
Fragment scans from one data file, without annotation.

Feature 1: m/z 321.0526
top, >70% | 269.046
mid, 10-30% | 270.051
low, <10% | 271.053
